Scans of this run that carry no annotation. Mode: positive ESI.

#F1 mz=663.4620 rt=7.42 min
- small: 661.4299 / 660.3569 / 635.4135 / 628.9077 / 628.4171 / 626.4235 / 575.3802 / 565.7474 / 367.2338 / 337.1893 / 336.1790 / 319.1392 / 175.1297 / 151.0677 / 117.0923 / 115.0783
- medium: 549.3161
- large: 663.4647

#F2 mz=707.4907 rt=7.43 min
- small: 705.4482 / 704.4647 / 679.4589 / 642.4060 / 568.7780 / 563.3621 / 483.3795 / 405.1644 / 383.1593 / 351.1832 / 314.1566 / 251.1884 / 241.1455 / 235.1433 / 233.1738 / 158.9980 / 118.0997
- large: 707.4893

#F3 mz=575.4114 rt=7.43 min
- small: 572.6458 / 541.3619 / 540.3522 / 539.9059 / 425.3164 / 413.3322 / 399.3552 / 390.3842 / 340.8856 / 321.2430 / 260.1904 / 232.9340 / 219.1099 / 207.0567 / 131.0727 / 117.0929
- medium: 540.8573
- large: 575.4127

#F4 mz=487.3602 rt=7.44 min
- small: 485.3569 / 484.3614 / 458.9942 / 445.1770 / 419.5024 / 390.3567 / 361.8365 / 321.2776 / 302.8898 / 232.1367 / 225.0615 / 219.1158 / 217.0080 / 189.1618 / 187.0412 / 175.1507 / 121.0627
- large: 487.3599

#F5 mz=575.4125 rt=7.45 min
- small: 573.3331 / 547.8764 / 547.3591 / 545.8680 / 541.8717 / 541.3478 / 540.8584 / 540.3585 / 433.2293 / 322.2694 / 321.2366 / 301.1793 / 297.2423 / 294.8922 / 131.0686 / 117.0953 / 100.9948
- large: 575.4133

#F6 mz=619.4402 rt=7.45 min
- small: 591.9006 / 584.3871 / 477.9916 / 476.0031 / 455.9890 / 443.3523 / 413.9772 / 393.9680 / 390.8445 / 353.9609 / 322.2665 / 321.2398 / 277.2154 / 161.1032
- medium: 591.3953 / 558.0085 / 540.0057
- large: 619.4399

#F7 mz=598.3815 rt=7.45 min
- small: 587.8960 / 570.2018 / 562.8721 / 562.3643 / 504.3347 / 429.3280 / 388.0278 / 343.2245 / 331.2145 / 322.2730 / 153.0684 / 131.0697 / 117.0917
- medium: 569.8715 / 569.3802 / 321.2370 / 301.1407
- large: 598.3795

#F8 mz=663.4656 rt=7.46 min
- small: 643.8977 / 636.9150 / 635.9196 / 635.4227 / 628.3666 / 542.2050 / 518.3333 / 486.7715 / 421.0926 / 413.2763 / 365.1369 / 331.2145 / 300.8689 / 261.1312 / 247.1346 / 115.0741 / 95.0921
- large: 663.4659

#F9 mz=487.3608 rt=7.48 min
- small: 485.3337 / 448.8510 / 422.2272 / 389.3798 / 359.3419 / 301.9065 / 280.9014 / 261.1407 / 252.0622 / 240.9227 / 167.0462 / 165.0864 / 159.1234 / 149.0224 / 120.0893 / 107.0834 / 93.0693
- large: 487.3612

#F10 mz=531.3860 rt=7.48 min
- small: 529.3603 / 528.9916 / 497.8346 / 497.3302 / 487.8333 / 420.8436 / 403.2362 / 337.2072 / 333.2327 / 331.1782 / 314.2415 / 301.1372 / 255.0599 / 203.1111 / 133.0480
- medium: 496.8330 / 496.3285
- large: 531.3865

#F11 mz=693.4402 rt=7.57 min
- medium: 691.4952 / 691.4385 / 658.4196 / 657.9188 / 574.3765 / 501.3032 / 355.0319 / 337.2032 / 309.2465 / 288.9270 / 209.0753 / 185.8761 / 185.1288 / 131.0717 / 125.0364 / 108.0896
- large: 693.4372 / 657.4246

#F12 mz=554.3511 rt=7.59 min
- small: 443.3541 / 400.2654 / 398.8410 / 389.2128 / 353.1688 / 350.8927 / 335.1764 / 301.1409 / 273.1653 / 194.1097
- medium: 551.3474 / 525.8484 / 525.3427 / 499.0044 / 498.6528 / 493.9724 / 267.1879
- large: 554.3510

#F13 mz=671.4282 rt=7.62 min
- small: 176.1351 / 115.0797 / 99.0859
- medium: 669.4111 / 668.4194 / 642.9249 / 642.4256 / 636.6494 / 635.9258 / 635.4112 / 480.6980 / 407.2322 / 381.1660 / 333.1527 / 183.1193 / 87.0444 / 79.0681
- large: 671.4256

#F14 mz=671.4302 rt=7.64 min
- small: 663.9480 / 642.9393 / 546.2128 / 521.4528 / 494.2129 / 447.2530 / 349.2936 / 197.1409 / 171.0892 / 115.0778
- medium: 642.4260 / 333.1589 / 228.1638 / 210.1476 / 196.1345 / 87.0472
- large: 671.4283 / 348.2883

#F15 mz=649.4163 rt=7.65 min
- small: 647.4362 / 580.3493 / 463.2453 / 377.2747 / 373.2329 / 340.2357 / 337.1030 / 335.1180 / 186.1261 / 145.0741
- medium: 620.9201 / 613.4040 / 348.2859 / 336.2615 / 327.2298 / 117.0909
- large: 649.4136 / 335.2558

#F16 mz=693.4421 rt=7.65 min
- small: 691.4808 / 672.4261 / 665.4273 / 664.2707 / 652.4218 / 632.9465 / 609.3788 / 537.0430 / 490.7982 / 453.2386 / 409.0204 / 323.1855 / 233.1806 / 171.1205 / 90.9794
- medium: 664.9386 / 117.0943
- large: 693.4411

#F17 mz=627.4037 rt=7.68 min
- small: 625.3850 / 598.4037 / 591.3969 / 572.3660 / 482.3098 / 331.2320 / 317.1830 / 311.2615 / 305.2523 / 302.1483 / 166.1309 / 158.0101 / 157.1192 / 117.0899
- medium: 598.8997 / 348.2894 / 301.1418
- large: 627.4042

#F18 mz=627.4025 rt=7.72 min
- small: 625.4230 / 625.3851 / 599.3971 / 598.9053 / 598.4004 / 572.0393 / 535.3156 / 512.3867 / 477.2613 / 335.1960 / 331.2222 / 323.1909 / 303.1405 / 301.1424 / 117.0893 / 114.0948 / 100.0801
- large: 627.4016

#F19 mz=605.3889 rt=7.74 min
- small: 550.3318 / 548.0268 / 547.6788 / 547.3575 / 491.2803 / 433.2393 / 404.0578 / 368.8747 / 332.2250 / 331.2283 / 318.1601 / 317.1601 / 301.1423 / 175.1314 / 165.0882 / 101.0728
- medium: 576.3832
- large: 605.3888

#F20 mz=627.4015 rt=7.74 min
- small: 625.4584 / 598.9041 / 591.3843 / 561.4024 / 505.3049 / 477.2769 / 419.2283 / 361.1778 / 335.2539 / 335.1825 / 332.2090 / 328.2692 / 317.2162 / 311.1940 / 302.1498 / 291.1335 / 105.0689
- large: 627.4005

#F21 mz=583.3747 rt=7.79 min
- small: 495.3001 / 487.3289 / 389.2517 / 348.2407 / 311.2500 / 307.2217 / 146.0629
- medium: 555.3754 / 554.8740 / 554.3909 / 554.3627 / 528.0080 / 447.2577 / 302.1441 / 301.1393 / 117.0896 / 103.0369
- large: 583.3737

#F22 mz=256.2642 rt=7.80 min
- medium: 252.9588 / 250.0654 / 236.9261 / 234.9406 / 198.9173 / 180.9603 / 175.1089 / 171.1124 / 159.1212 / 152.1426 / 150.9923 / 141.0673 / 107.0794 / 103.0026 / 97.9888 / 85.0657 / 56.9737
- large: 256.2648

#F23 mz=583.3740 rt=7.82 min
- small: 581.4214 / 548.8536 / 547.9089 / 547.3646 / 545.8680 / 528.3401 / 447.2919 / 403.2457 / 390.2187 / 389.2583 / 194.0907 / 131.0719
- medium: 554.8709 / 554.3733 / 331.2362 / 305.2486 / 301.1329
- large: 583.3731

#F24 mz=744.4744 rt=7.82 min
- small: 717.7505 / 715.4709 / 569.9739 / 240.9484 / 186.1393 / 175.1247 / 166.1277 / 157.1211 / 135.0759
- medium: 716.9785 / 715.9728 / 479.2350 / 460.3545 / 393.2059 / 263.1428 / 133.0824 / 108.0815
- large: 744.4718

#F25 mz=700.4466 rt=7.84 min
- small: 697.4231 / 677.2698 / 672.4411 / 671.4488 / 576.8193 / 535.7437 / 481.0340 / 432.2657 / 377.2486 / 373.2360 / 362.8777 / 322.8796 / 256.1565 / 247.1531 / 226.9509 / 137.0632
- medium: 117.0878
- large: 700.4471

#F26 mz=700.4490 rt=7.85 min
- small: 698.3842 / 671.9382 / 566.7460 / 538.4018 / 449.2356 / 422.6765 / 374.2272 / 247.0906 / 233.1785 / 160.0601 / 140.0748 / 137.1027 / 133.0869 / 121.1022 / 117.0913 / 108.0843
- medium: 175.1376
- large: 700.4468

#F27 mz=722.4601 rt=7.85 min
- small: 709.0314 / 697.4073 / 694.4614 / 693.9567 / 677.6314 / 645.4770 / 585.3827 / 554.8544 / 549.7900 / 393.2137 / 389.2514 / 267.1035 / 251.8853 / 166.0944 / 159.1409 / 108.0841
- medium: 693.4651
- large: 722.4596

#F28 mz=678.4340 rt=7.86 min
- small: 676.4100 / 650.4333 / 649.4353 / 643.4366 / 517.1432 / 485.3510 / 378.3263 / 348.2810 / 327.2290 / 317.1660 / 233.1814 / 179.1169 / 175.1326 / 108.0835 / 99.0780
- medium: 642.4050 / 351.2515
- large: 678.4334

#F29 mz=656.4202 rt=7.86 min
- small: 627.8610 / 596.0118 / 572.2587 / 505.3353 / 499.3336 / 415.9922 / 378.3313 / 300.3654 / 175.1298 / 166.0942 / 115.0775 / 104.0421
- medium: 627.4183 / 620.9056 / 620.4190 / 596.0632 / 117.0924
- large: 656.4191

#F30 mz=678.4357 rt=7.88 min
- small: 676.4073 / 670.4157 / 664.2327 / 649.4297 / 642.9235 / 633.4969 / 456.0899 / 447.0959 / 405.2097 / 397.9184 / 377.2596 / 352.2493 / 305.2435 / 157.1234 / 123.1232 / 108.0958
- medium: 351.2488
- large: 678.4324

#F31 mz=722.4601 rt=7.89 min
- small: 694.0667 / 693.9529 / 687.9890 / 661.4535 / 585.6225 / 498.2985 / 389.2359 / 363.2863 / 328.2323 / 319.1396 / 265.1230 / 157.1034 / 103.0347
- medium: 720.5109 / 667.3925 / 373.2322 / 367.2681
- large: 722.4578

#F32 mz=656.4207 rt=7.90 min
- small: 654.8922 / 627.4232 / 620.4080 / 596.3878 / 596.0497 / 535.3016 / 459.2452 / 361.1840 / 331.2256 / 321.1468 / 303.1393 / 249.1287 / 175.1350 / 117.0904 / 108.0854 / 103.0366
- medium: 627.9128
- large: 656.4207

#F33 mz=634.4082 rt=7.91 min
- small: 632.7244 / 632.4734 / 631.5121 / 631.4409 / 605.9060 / 598.3970 / 576.9899 / 433.2372 / 351.2511 / 337.2797 / 337.2395 / 321.2090 / 319.2236 / 317.1609 / 108.0842 / 101.0945
- medium: 605.4012
- large: 634.4068

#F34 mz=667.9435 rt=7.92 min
- large: 665.4930 / 665.4158 / 637.3750 / 580.3429 / 579.3405 / 521.2885 / 463.2500 / 435.2997 / 405.2160 / 353.2584 / 347.1665 / 255.0690 / 186.1199 / 158.9641 / 127.0808 / 115.0747 / 103.0359 / 87.0424

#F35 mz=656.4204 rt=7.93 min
- small: 651.3869 / 648.3278 / 648.1708 / 627.9139 / 596.7365 / 535.3158 / 447.2914 / 361.1796 / 351.2434 / 338.6537 / 301.1579 / 157.1257 / 121.1173 / 117.0900 / 115.0758 / 102.0703
- medium: 627.4221
- large: 656.4211

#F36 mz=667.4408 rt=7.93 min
- large: 665.4739 / 664.8972 / 664.4166 / 664.3346 / 638.3857 / 634.4474 / 634.4018 / 463.2546 / 406.1994 / 389.2503 / 357.2435 / 348.1737 / 289.1333 / 255.1524 / 223.1211 / 161.1204 / 136.0639 / 103.0404

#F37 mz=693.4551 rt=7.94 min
- medium: 691.7479 / 691.4271 / 656.9214 / 656.4207 / 643.8709 / 533.8207 / 447.2889 / 391.1974 / 357.2262 / 339.2221 / 327.2280 / 322.2164 / 321.2399 / 216.1214 / 166.1299 / 132.9858
- large: 693.4563 / 690.4263

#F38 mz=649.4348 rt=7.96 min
- medium: 647.4345 / 646.4131 / 642.4345 / 613.8770 / 591.3804 / 389.2490 / 376.8610 / 375.2265 / 361.1930 / 327.2304 / 316.8532 / 233.1770 / 131.0682 / 117.0944 / 103.0738 / 96.8943 / 86.0961
- large: 649.4356

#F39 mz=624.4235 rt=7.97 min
- medium: 622.1426 / 607.3752 / 590.8912 / 566.7040 / 550.3324 / 549.3310 / 540.0129 / 491.2862 / 477.9933 / 475.9895 / 413.9795 / 393.9665 / 375.1985 / 299.1643 / 249.9867 / 103.0536 / 103.0384
- large: 622.0312

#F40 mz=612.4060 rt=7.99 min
- small: 554.8672 / 405.2467 / 348.2341 / 327.2368 / 319.2274 / 221.1455 / 194.0878 / 174.0397 / 87.0458
- medium: 584.3940 / 583.8965 / 583.3923 / 553.0280 / 552.3705 / 552.0416 / 331.1757 / 159.0930
- large: 612.4036

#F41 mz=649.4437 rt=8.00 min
- medium: 647.5210 / 646.4818 / 619.9055 / 612.9187 / 591.7380 / 535.3528 / 460.8089 / 405.1667 / 332.2220 / 281.1441 / 209.1217 / 151.1116 / 131.0746 / 104.0436
- large: 649.4375 / 647.4490 / 647.4357 / 646.4160

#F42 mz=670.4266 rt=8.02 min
- medium: 667.3934 / 615.4111 / 605.4001 / 577.3865 / 551.4080 / 479.0988 / 373.2366 / 343.1788 / 328.2320 / 307.1340 / 217.1073 / 189.0485 / 131.0719
- large: 670.4214 / 668.4166 / 635.4151 / 634.9116 / 634.4174

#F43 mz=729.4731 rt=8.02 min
- small: 476.2442
- medium: 712.3435 / 700.9606 / 693.9608 / 693.4729 / 670.1328 / 669.7623 / 459.8372 / 457.0450 / 390.3558 / 298.8810 / 274.1145 / 189.0184 / 157.0773 / 135.0005 / 132.9870 / 118.0955
- large: 729.4716

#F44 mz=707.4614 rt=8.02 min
- medium: 684.8018 / 671.9596 / 671.4474 / 636.9491 / 565.3501 / 557.3431 / 501.1914 / 458.8511 / 402.7464 / 370.9337 / 288.6830 / 244.1605 / 218.9469 / 157.1022 / 139.0730 / 108.0884 / 107.0925
- large: 707.4604

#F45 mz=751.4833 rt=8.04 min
- small: 722.9977 / 722.9882 / 551.2970 / 399.2247 / 391.2257 / 326.2148 / 325.2144 / 320.1436 / 291.2675 / 186.1203 / 175.1328 / 142.9316 / 103.0398 / 99.0800 / 87.0518
- medium: 722.4726 / 117.0892
- large: 751.4813

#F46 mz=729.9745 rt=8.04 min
- small: 692.8008 / 636.3530 / 623.3739 / 557.3207 / 306.2806 / 197.1463 / 179.1516 / 166.0918 / 117.0888 / 108.0866 / 100.0838
- medium: 728.4553 / 700.4639 / 681.4007 / 325.2102 / 175.1319 / 115.0738
- large: 729.9719

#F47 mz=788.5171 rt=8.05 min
- small: 486.3600 / 482.3909 / 481.3741 / 407.1948 / 365.1800 / 351.2592 / 131.0696
- medium: 785.4919 / 784.9767 / 784.5146 / 741.4462 / 700.4686 / 699.9807 / 697.0718 / 549.3477 / 506.2119 / 175.1320
- large: 788.5194

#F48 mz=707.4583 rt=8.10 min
- small: 705.4487 / 704.4532 / 679.0244 / 678.9532 / 678.4561 / 579.3299 / 521.2890 / 463.2453 / 447.2921 / 389.2577 / 347.1673 / 175.1360 / 163.0087 / 117.0900 / 103.0378 / 99.0800 / 87.0425
- large: 707.4560

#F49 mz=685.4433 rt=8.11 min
- small: 657.4394 / 656.9474 / 656.4481 / 651.3835 / 649.4348 / 593.3508 / 419.2284 / 389.2474 / 326.2162 / 325.2051 / 291.2143 / 233.1799 / 175.1327 / 117.0910 / 108.0824 / 103.0375 / 87.0417
- large: 685.4420

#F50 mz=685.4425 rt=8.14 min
- small: 683.4250 / 657.4366 / 656.9352 / 656.4349 / 533.2750 / 447.2914 / 419.2317 / 407.2548 / 389.2517 / 361.1785 / 325.2169 / 317.1646 / 303.1426 / 175.1350 / 159.1333 / 117.0899 / 108.0876
- large: 685.4406

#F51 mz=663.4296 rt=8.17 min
- small: 661.4598 / 661.4123 / 635.4295 / 634.4273 / 567.7024 / 552.9221 / 549.3242 / 545.3638 / 490.9378 / 447.2851 / 347.2001 / 176.1336 / 115.0732 / 103.0397 / 97.1031 / 87.0425
- medium: 634.9297
- large: 663.4285

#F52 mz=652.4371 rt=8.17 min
- large: 649.9124 / 619.4107 / 607.3568 / 583.3979 / 550.3173 / 549.3267 / 491.3189 / 491.2811 / 434.2437 / 433.2408 / 415.2221 / 375.2003 / 331.2042 / 317.1540 / 233.1780 / 179.1016 / 175.1322 / 117.0909

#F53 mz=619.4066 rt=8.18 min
- large: 617.4399 / 583.8949 / 583.3953 / 558.0095 / 556.1429 / 540.0048 / 500.4623 / 478.9894 / 477.9922 / 475.9927 / 435.9807 / 413.9805 / 338.2483 / 337.2326 / 219.1512 / 137.0003 / 129.0879 / 117.0912

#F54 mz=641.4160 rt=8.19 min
- small: 639.4182 / 613.5033 / 612.4943 / 582.0434 / 498.7741 / 327.2230 / 215.1263 / 143.0860 / 117.1039 / 71.9674
- medium: 612.4019 / 586.0411 / 581.7189 / 581.3754 / 389.2085 / 175.1337 / 108.0848
- large: 641.4163

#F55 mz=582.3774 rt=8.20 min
- medium: 579.3530 / 545.3615 / 542.3498 / 527.6891 / 527.3586 / 523.0107 / 426.7406 / 352.0195 / 351.0988 / 330.1584 / 294.3217 / 189.1100 / 133.0846 / 131.0695 / 124.0847 / 121.1113
- large: 582.3780 / 580.3662

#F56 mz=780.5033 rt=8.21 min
- small: 758.0914 / 723.7809 / 573.9672 / 332.2244 / 176.1389 / 164.1528 / 157.1036 / 155.0985 / 147.0642 / 103.0418
- medium: 734.3661 / 711.4261 / 373.2368 / 168.1012 / 117.0881 / 109.1027 / 99.0799
- large: 780.5013

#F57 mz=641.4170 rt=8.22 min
- small: 617.0591 / 612.4094 / 596.7162 / 586.3789 / 586.0620 / 582.0416 / 581.3865 / 574.3856 / 555.1265 / 470.3593 / 462.2845 / 447.2546 / 389.2137 / 361.2171 / 331.1819 / 133.0847
- medium: 612.9142
- large: 641.4159

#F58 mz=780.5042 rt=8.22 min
- small: 774.3637 / 751.5085 / 733.7634 / 719.7435 / 691.4567 / 667.3678 / 331.2048 / 235.1240 / 206.1368 / 205.1561 / 175.1342 / 169.9856 / 146.9957 / 133.0870 / 108.0847 / 103.0389 / 87.0407
- large: 780.5034

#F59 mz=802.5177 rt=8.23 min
- small: 800.5238 / 800.4804 / 769.9845 / 711.4744 / 671.0139 / 652.9081 / 612.0373 / 608.8693 / 505.3293 / 331.2073 / 313.1973 / 186.1258 / 175.1343 / 147.0729 / 99.0840
- medium: 157.0987 / 103.0358
- large: 802.5154

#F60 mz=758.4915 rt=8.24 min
- small: 755.4903 / 755.4752 / 729.9786 / 729.4818 / 722.9901 / 586.1382 / 513.3216 / 471.2994 / 302.1909 / 299.7595 / 261.1408 / 233.1709 / 175.1317 / 137.1074 / 117.0935 / 108.0831 / 105.0463
- large: 758.4894

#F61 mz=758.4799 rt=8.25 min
- small: 756.9784 / 756.4450 / 745.9953 / 508.2644 / 505.3361 / 429.2738 / 389.2490 / 331.1966 / 297.1384 / 233.1721 / 215.1515 / 179.1438 / 175.1295 / 157.1214 / 137.1020 / 117.0904
- medium: 729.4693
- large: 758.4797

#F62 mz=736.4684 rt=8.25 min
- small: 700.4482 / 693.4506 / 679.6578 / 674.5469 / 629.0836 / 233.1675 / 164.0946 / 147.0009 / 138.0732 / 137.1009 / 115.0739 / 103.0373 / 101.0593 / 94.0506
- medium: 707.9627 / 175.1290 / 108.0823
- large: 736.4666

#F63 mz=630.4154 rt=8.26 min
- large: 628.3779 / 626.9052 / 572.0393 / 563.3228 / 505.2855 / 447.2587 / 390.2183 / 389.2131 / 326.2109 / 321.1679 / 313.2000 / 313.1537 / 175.1617 / 166.1052 / 157.1189 / 133.0860 / 117.0884 / 99.0193

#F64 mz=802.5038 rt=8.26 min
- medium: 800.4963 / 661.4453 / 573.2360 / 535.2531 / 435.1743 / 416.1043 / 352.0634 / 350.2455 / 317.1796 / 236.1216 / 175.1301 / 158.1197 / 141.0653 / 137.1009 / 117.0915 / 107.0429 / 79.0630
- large: 802.5052

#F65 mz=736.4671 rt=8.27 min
- small: 732.5154 / 707.9677 / 700.4570 / 662.4019 / 646.1760 / 637.3607 / 521.2781 / 447.2921 / 347.1598 / 233.1726 / 230.1513 / 203.1367 / 175.1294 / 137.1070 / 117.0917 / 99.0818 / 87.0416
- large: 736.4672

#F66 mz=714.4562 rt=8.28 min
- small: 712.4313 / 686.9557 / 685.9581 / 685.4486 / 678.4427 / 361.1875 / 349.2566 / 314.1986 / 233.1719 / 232.1249 / 215.1381 / 175.1291 / 166.1254 / 157.1196 / 117.0900 / 101.0944 / 99.0787
- large: 714.4536

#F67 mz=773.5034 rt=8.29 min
- small: 771.4848 / 769.9643 / 769.4772 / 766.0555 / 740.9274 / 659.2741 / 447.2939 / 371.2378 / 360.3778 / 327.1955 / 234.1756 / 144.0799 / 108.0800
- medium: 736.9625 / 736.4628 / 175.1299 / 117.0881
- large: 773.5032

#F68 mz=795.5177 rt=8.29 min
- small: 792.0028 / 639.3794 / 581.3369 / 520.2651 / 485.3635 / 337.1152 / 292.1939 / 177.1194 / 166.0870 / 162.0637 / 148.9258 / 144.0775
- medium: 758.9808 / 702.7161 / 660.2851 / 659.2784 / 233.1679
- large: 795.5145

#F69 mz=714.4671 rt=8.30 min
- small: 712.4407 / 711.4370 / 709.4296 / 686.4578 / 685.9616 / 685.4660 / 535.2996 / 419.2213 / 389.2473 / 361.1901 / 331.2098 / 303.1492 / 175.1341 / 157.1224 / 117.0916 / 108.0846 / 103.0374
- large: 714.4648

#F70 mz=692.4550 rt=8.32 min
- small: 665.4030 / 664.4472 / 663.9510 / 663.4534 / 656.4410 / 641.4348 / 635.1094 / 564.3840 / 549.3215 / 492.2895 / 433.2527 / 375.1964 / 233.1826 / 137.1031 / 117.0918 / 115.0745 / 108.0851
- large: 692.4525

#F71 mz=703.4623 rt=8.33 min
- large: 701.4589 / 701.4250 / 700.4384 / 699.9403 / 659.2829 / 651.3878 / 645.3937 / 536.3165 / 535.3008 / 478.2644 / 419.2237 / 361.1803 / 226.9473 / 186.1261 / 147.0662 / 115.0750 / 103.0355 / 87.0445

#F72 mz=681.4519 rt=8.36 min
- large: 681.4573 / 679.7602 / 679.4340 / 665.4018 / 620.7552 / 607.3623 / 603.4102 / 493.2920 / 491.2812 / 433.2358 / 371.2340 / 313.1900 / 175.1296 / 161.0790 / 117.0897 / 115.0746 / 103.0382 / 81.0717

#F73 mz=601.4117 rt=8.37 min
- large: 599.3662 / 561.3477 / 542.3524 / 525.2808 / 520.8113 / 503.3252 / 447.2875 / 433.2375 / 389.2436 / 347.1817 / 343.2223 / 331.1534 / 324.1796 / 313.1961 / 301.2096 / 232.1379 / 175.1347 / 162.0568

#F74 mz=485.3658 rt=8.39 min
- small: 483.2471 / 470.5721 / 441.3368 / 421.8160 / 407.1733 / 351.2040 / 271.2012 / 263.1751 / 254.9425 / 213.1655 / 187.0405 / 181.0962 / 132.9855 / 123.1116 / 93.0686
- medium: 483.3820 / 243.1442
- large: 485.3648

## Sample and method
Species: Mus musculus
Instrument: maXis
Time: day after treatment: d15
Treatment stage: Post-treatment
Treatment: pHMO in drinking water
Method: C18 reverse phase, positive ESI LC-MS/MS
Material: feces
